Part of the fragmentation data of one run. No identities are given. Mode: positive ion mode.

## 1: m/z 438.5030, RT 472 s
109.0691 27
173.1558 35
223.7433 6
242.2801 18
273.2249 23
314.1259 29
331.2238 15
333.2930 10
337.3079 14
369.6795 6
376.3141 22
430.7949 17
438.5019 100

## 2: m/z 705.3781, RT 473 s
167.1039 21
214.1116 20
231.1587 19
288.8140 20
405.2868 14
452.7477 21
585.4221 30
586.4315 26
587.4389 17
660.9512 16
661.3711 16
702.5587 16
703.4598 17
705.3785 100

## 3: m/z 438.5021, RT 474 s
123.1173 23
125.1541 8
133.0846 20
209.8812 23
229.1918 13
242.1253 19
419.8297 13
438.5030 100

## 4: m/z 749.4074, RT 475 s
206.1220 18
228.1503 19
323.1201 23
397.1758 18
434.2917 18
461.2716 18
463.2926 18
629.3607 18
629.4588 30
630.4470 34
630.5654 18
641.4183 20
677.4376 25
749.4097 100

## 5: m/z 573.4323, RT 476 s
116.9672 8
192.8975 5
265.1358 7
297.2139 9
313.0828 7
317.8472 7
444.7289 5
455.1543 7
479.3667 5
532.6663 6
540.4993 7
551.5184 8
571.4141 7
573.4314 100

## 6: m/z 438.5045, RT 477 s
180.0981 8
191.8534 5
219.8822 20
253.1690 23
257.2252 19
418.1876 16
422.9128 17
435.2217 14
438.5006 100

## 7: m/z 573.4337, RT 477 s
95.0140 11
207.0290 9
233.1493 16
261.1105 14
313.2726 15
326.2307 11
374.0386 17
379.6791 13
387.1034 12
410.8806 12
545.2452 11
561.0148 11
570.4574 10
573.4305 100

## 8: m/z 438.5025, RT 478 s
142.9658 12
177.1303 18
186.1993 16
195.1219 13
242.2803 13
251.1921 13
267.2279 14
285.8199 8
350.9208 13
419.3730 10
420.3727 7
436.2064 7
438.5032 100

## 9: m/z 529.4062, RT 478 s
107.0324 7
167.1040 7
223.1632 7
247.1309 7
267.9284 6
280.9023 7
289.1358 8
342.8207 6
397.2309 7
450.3951 7
463.7595 7
508.4318 10
526.3511 8
529.4058 100

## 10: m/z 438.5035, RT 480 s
133.0827 11
177.1652 6
190.1692 9
195.1306 8
227.1259 11
270.3170 10
279.1233 7
298.2313 7
390.8828 10
396.7277 10
419.3710 18
420.3656 11
421.3747 6
438.5041 100

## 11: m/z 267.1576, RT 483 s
83.0875 29
194.0803 19
249.1482 20
267.1542 100

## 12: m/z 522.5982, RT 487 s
184.0752 12
192.8947 8
223.0950 12
247.0904 13
266.0836 8
279.1092 10
298.3582 12
300.2463 8
337.2758 11
346.0957 9
350.2613 12
406.5010 14
520.5876 9
522.5970 100

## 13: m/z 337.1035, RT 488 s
127.0800 14
192.7677 11
307.1249 17
319.1448 12
322.2797 12
328.7686 11
334.9723 7
335.2166 16
337.1037 100

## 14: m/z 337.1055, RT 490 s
109.0655 10
131.1167 9
203.8698 14
240.2334 12
259.8353 13
277.1375 11
290.1738 12
319.2945 11
335.1863 18
335.2533 11
337.1038 100

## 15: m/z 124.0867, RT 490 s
80.9057 4
124.0884 100

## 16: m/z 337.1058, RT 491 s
141.1644 8
163.1480 6
198.1885 6
289.1158 4
293.0060 7
294.3301 9
313.9326 6
319.8849 7
321.1649 11
335.1798 5
335.2162 8
337.1046 100

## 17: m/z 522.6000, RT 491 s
173.1526 16
184.0698 10
231.1228 10
270.3243 11
283.1400 11
286.9865 16
330.7392 12
332.0588 9
339.3050 9
350.2800 10
390.1229 17
485.3457 10
520.3652 10
522.5961 100

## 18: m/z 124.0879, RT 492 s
123.0932 25
124.0871 100
124.4935 4

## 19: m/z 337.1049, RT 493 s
273.1039 14
291.1478 15
318.2167 12
328.1188 15
335.1687 9
337.1044 100

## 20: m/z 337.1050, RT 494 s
179.0949 14
206.9523 17
236.9543 14
263.1684 14
263.2266 7
277.1739 14
298.3106 11
335.1803 16
337.1052 100

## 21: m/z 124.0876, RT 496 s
94.5800 5
124.0888 100

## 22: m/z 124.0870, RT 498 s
107.0594 18
124.0857 100

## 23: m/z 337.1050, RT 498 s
101.0771 32
103.0730 19
115.0989 5
193.1135 31
237.1166 22
296.3359 9
310.0951 16
337.1064 100

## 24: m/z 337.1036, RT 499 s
197.0888 11
203.9866 4
206.2312 4
258.8639 14
293.1353 20
335.1699 15
335.2027 15
337.1028 100

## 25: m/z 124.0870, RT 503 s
123.0775 20
123.0930 17
124.0427 23
124.0878 100
124.1115 17

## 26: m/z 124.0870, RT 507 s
123.0760 15
123.0921 18
124.0869 100
124.1188 11

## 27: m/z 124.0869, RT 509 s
124.0870 100

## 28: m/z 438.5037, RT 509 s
187.1278 45
203.1851 65
225.0211 19
239.0927 100
239.1266 45
287.0410 71
295.8290 52
346.7784 65
419.3330 65

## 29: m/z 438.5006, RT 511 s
149.1293 28
286.3192 13
299.9327 9
396.2281 20
436.2491 11
438.5044 100

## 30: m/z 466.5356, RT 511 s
101.0731 17
115.1074 23
149.0977 21
184.8842 12
227.8648 17
423.3311 17
431.8512 15
466.5338 100

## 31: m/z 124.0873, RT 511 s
123.0906 12
124.0164 8
124.0400 13
124.0863 100

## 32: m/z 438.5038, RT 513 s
162.9069 16
173.1542 18
185.1527 5
198.1134 16
203.1286 16
235.1494 16
240.1010 19
269.0618 14
377.9366 13
401.4190 21
423.3443 9
432.9121 16
438.5049 100

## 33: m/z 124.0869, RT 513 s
120.5702 5
124.0868 100

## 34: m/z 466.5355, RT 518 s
153.0356 27
169.1983 25
266.9383 24
330.1053 9
347.7125 25
379.2137 16
464.3213 19
464.4758 14
464.5187 14
466.5324 100

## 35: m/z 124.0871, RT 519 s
123.0645 14
123.0901 18
124.0380 8
124.0861 100
124.1338 9
124.1516 5

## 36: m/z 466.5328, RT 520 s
91.0441 23
184.8813 20
190.9058 23
237.1410 17
284.8046 13
289.2344 13
372.1313 20
397.2274 18
421.3540 24
449.2131 21
449.3946 37
450.0196 13
464.3564 16
466.5342 100

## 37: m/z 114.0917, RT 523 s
96.0829 5
114.0931 100

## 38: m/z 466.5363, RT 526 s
182.1304 12
261.0959 11
274.8488 13
358.1900 12
386.2911 13
402.1181 8
420.3670 11
421.4130 14
432.2914 9
434.2894 9
451.3575 5
451.7637 11
464.5256 12
466.5385 100

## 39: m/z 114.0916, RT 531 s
76.2269 5
114.0903 100

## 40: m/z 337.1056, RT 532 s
123.1203 13
176.0728 7
184.8929 12
190.9066 13
319.2278 7
320.2712 6
333.9683 5
337.1057 100

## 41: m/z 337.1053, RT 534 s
153.1248 8
191.9007 11
212.1993 8
250.1461 12
274.1914 18
289.1400 19
291.1550 17
303.3016 12
320.2632 17
330.7942 8
335.1512 9
335.1827 23
335.2169 19
337.1056 100

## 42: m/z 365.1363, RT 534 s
87.0883 4
114.0927 15
195.0669 17
207.1701 14
247.2412 13
320.8229 17
329.1735 9
347.2236 22
349.2824 15
363.1284 13
365.1347 100

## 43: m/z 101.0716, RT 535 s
101.0009 10
101.0717 100
101.1050 19

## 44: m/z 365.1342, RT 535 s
121.1083 13
167.0347 11
218.0993 3
231.1258 10
275.1381 14
297.0834 3
347.1524 14
363.2074 16
365.1343 100

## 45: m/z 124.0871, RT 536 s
82.0127 9
124.0868 100

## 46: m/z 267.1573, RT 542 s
209.1169 11
265.1413 33
267.1557 100

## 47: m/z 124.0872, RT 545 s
76.9675 4
124.0862 100

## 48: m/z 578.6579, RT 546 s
117.0880 24
118.0727 22
140.0807 23
173.1565 25
252.1944 20
254.2765 20
262.1743 20
264.1255 20
267.1577 20
299.3640 25
302.2100 19
309.3277 19
365.1880 21
578.6580 100

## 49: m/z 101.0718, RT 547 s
100.0866 40
101.0523 28
101.0709 100

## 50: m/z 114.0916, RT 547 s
97.0811 26
114.0911 100

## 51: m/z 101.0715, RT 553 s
99.9469 19
101.0717 100
101.1170 18

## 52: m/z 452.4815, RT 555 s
159.1388 7
190.8867 9
242.2841 14
284.8149 4
287.1015 13
336.0521 9
368.4337 13
450.2693 11
450.3158 11
450.4679 12
450.7216 7
452.4812 100

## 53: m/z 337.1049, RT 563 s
101.0652 6
170.1198 4
250.1432 4
253.0049 4
303.1561 6
319.1951 5
319.2378 5
319.2823 4
335.1405 4
335.1874 11
335.2207 3
335.2645 4
337.1044 100

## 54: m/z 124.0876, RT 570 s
113.8652 5
124.0869 100

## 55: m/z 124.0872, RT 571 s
123.0915 19
123.7304 4
124.0341 6
124.0865 100
124.2227 2

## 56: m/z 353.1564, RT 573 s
215.0689 15
290.2174 21
306.9013 16
335.2491 10
349.1665 6
351.1751 8
351.2121 13
353.1557 100

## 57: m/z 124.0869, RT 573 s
105.9556 4
124.0866 100

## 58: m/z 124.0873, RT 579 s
123.0940 19
123.9651 9
124.0366 15
124.0858 100
124.1159 10

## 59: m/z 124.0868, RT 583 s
107.0611 9
124.0867 100

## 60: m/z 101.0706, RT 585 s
101.0710 100
101.0947 16

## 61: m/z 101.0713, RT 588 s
75.9970 15
101.0711 100

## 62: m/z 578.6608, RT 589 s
164.9172 18
168.0316 17
238.8913 15
283.1557 12
283.2562 14
327.3172 12
355.4035 13
368.9941 13
444.0683 15
564.2966 14
575.5163 25
576.5181 12
576.6367 15
578.6584 100

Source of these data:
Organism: Homo sapiens
Mass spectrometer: maXis
Study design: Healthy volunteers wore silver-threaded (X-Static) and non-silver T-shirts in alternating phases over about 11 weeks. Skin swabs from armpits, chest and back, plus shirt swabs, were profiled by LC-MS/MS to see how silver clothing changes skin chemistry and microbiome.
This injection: material: skin swab, armpit; time: Week 8; clinical group: healthy; method: reverse phase C18, positive ESI, Maxis Impact II
Title: Lululemon clothes study
